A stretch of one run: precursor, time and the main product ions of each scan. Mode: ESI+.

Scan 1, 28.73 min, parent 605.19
│ m/e │ Rel. Int. [%] │
│ 354.02 │ 19 │
│ 362.33 │ 9 │
│ 369.64 │ 13 │
│ 418.08 │ 12 │
│ 482.88 │ 14 │
│ 493.00 │ 40 │
│ 548.05 │ 9 │
│ 549.06 │ 34 │
│ 594.99 │ 100 │
│ 595.65 │ 6 │

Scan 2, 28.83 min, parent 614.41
│ m/e │ Rel. Int. [%] │
│ 315.04 │ 40 │
│ 358.88 │ 38 │
│ 362.25 │ 41 │
│ 436.90 │ 100 │
│ 462.89 │ 90 │
│ 498.90 │ 38 │
│ 568.91 │ 88 │
│ 575.01 │ 51 │
│ 576.07 │ 44 │
│ 610.82 │ 52 │

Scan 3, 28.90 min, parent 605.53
│ m/e │ Rel. Int. [%] │
│ 297.82 │ 22 │
│ 362.62 │ 26 │
│ 369.82 │ 18 │
│ 381.35 │ 21 │
│ 409.84 │ 53 │
│ 425.66 │ 37 │
│ 482.65 │ 27 │
│ 493.14 │ 100 │
│ 549.33 │ 74 │
│ 594.97 │ 62 │

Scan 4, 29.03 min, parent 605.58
│ m/e │ Rel. Int. [%] │
│ 305.94 │ 33 │
│ 307.10 │ 25 │
│ 410.60 │ 22 │
│ 465.91 │ 12 │
│ 482.95 │ 25 │
│ 492.98 │ 93 │
│ 493.70 │ 12 │
│ 549.08 │ 100 │
│ 595.08 │ 85 │
│ 595.83 │ 32 │

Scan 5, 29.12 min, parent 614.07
│ m/e │ Rel. Int. [%] │
│ 362.36 │ 53 │
│ 368.41 │ 31 │
│ 436.97 │ 51 │
│ 462.94 │ 82 │
│ 463.83 │ 35 │
│ 476.92 │ 33 │
│ 498.80 │ 86 │
│ 512.81 │ 33 │
│ 575.09 │ 100 │
│ 609.75 │ 30 │

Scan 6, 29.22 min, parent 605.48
│ m/e │ Rel. Int. [%] │
│ 306.51 │ 36 │
│ 362.36 │ 22 │
│ 410.01 │ 72 │
│ 417.98 │ 15 │
│ 419.03 │ 28 │
│ 425.78 │ 13 │
│ 483.10 │ 19 │
│ 492.95 │ 57 │
│ 549.03 │ 32 │
│ 595.04 │ 100 │

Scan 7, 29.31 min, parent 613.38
│ m/e │ Rel. Int. [%] │
│ 238.85 │ 16 │
│ 305.76 │ 17 │
│ 355.77 │ 10 │
│ 357.85 │ 32 │
│ 386.60 │ 10 │
│ 436.96 │ 29 │
│ 476.83 │ 14 │
│ 497.97 │ 34 │
│ 498.79 │ 45 │
│ 575.04 │ 100 │

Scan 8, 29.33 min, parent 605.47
│ m/e │ Rel. Int. [%] │
│ 313.38 │ 27 │
│ 362.58 │ 20 │
│ 369.74 │ 14 │
│ 409.93 │ 19 │
│ 426.14 │ 13 │
│ 483.01 │ 54 │
│ 493.22 │ 100 │
│ 549.29 │ 82 │
│ 594.96 │ 81 │
│ 595.98 │ 35 │

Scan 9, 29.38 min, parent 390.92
│ m/e │ Rel. Int. [%] │
│ 112.77 │ 4 │
│ 148.97 │ 100 │
│ 166.76 │ 53 │
│ 260.39 │ 19 │
│ 278.73 │ 59 │

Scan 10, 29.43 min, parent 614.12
│ m/e │ Rel. Int. [%] │
│ 316.92 │ 18 │
│ 386.44 │ 19 │
│ 436.38 │ 24 │
│ 461.90 │ 17 │
│ 462.90 │ 75 │
│ 498.66 │ 56 │
│ 499.90 │ 21 │
│ 569.08 │ 25 │
│ 575.03 │ 100 │
│ 610.84 │ 33 │

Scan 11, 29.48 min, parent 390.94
│ m/e │ Rel. Int. [%] │
│ 149.00 │ 100 │
│ 162.87 │ 3 │
│ 166.74 │ 56 │
│ 259.58 │ 3 │
│ 260.55 │ 15 │
│ 278.74 │ 73 │

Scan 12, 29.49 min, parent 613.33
│ m/e │ Rel. Int. [%] │
│ 377.61 │ 77 │
│ 386.17 │ 83 │
│ 462.99 │ 35 │
│ 479.70 │ 28 │
│ 497.70 │ 77 │
│ 512.43 │ 29 │
│ 565.70 │ 28 │
│ 573.33 │ 34 │
│ 575.05 │ 100 │
│ 604.25 │ 40 │

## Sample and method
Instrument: LCQ Advantage
Sample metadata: run type: medium control; treatment: untreated
Study: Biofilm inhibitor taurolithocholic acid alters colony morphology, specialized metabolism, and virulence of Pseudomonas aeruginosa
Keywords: Bile acids, biofilms, taurolithocholic acid
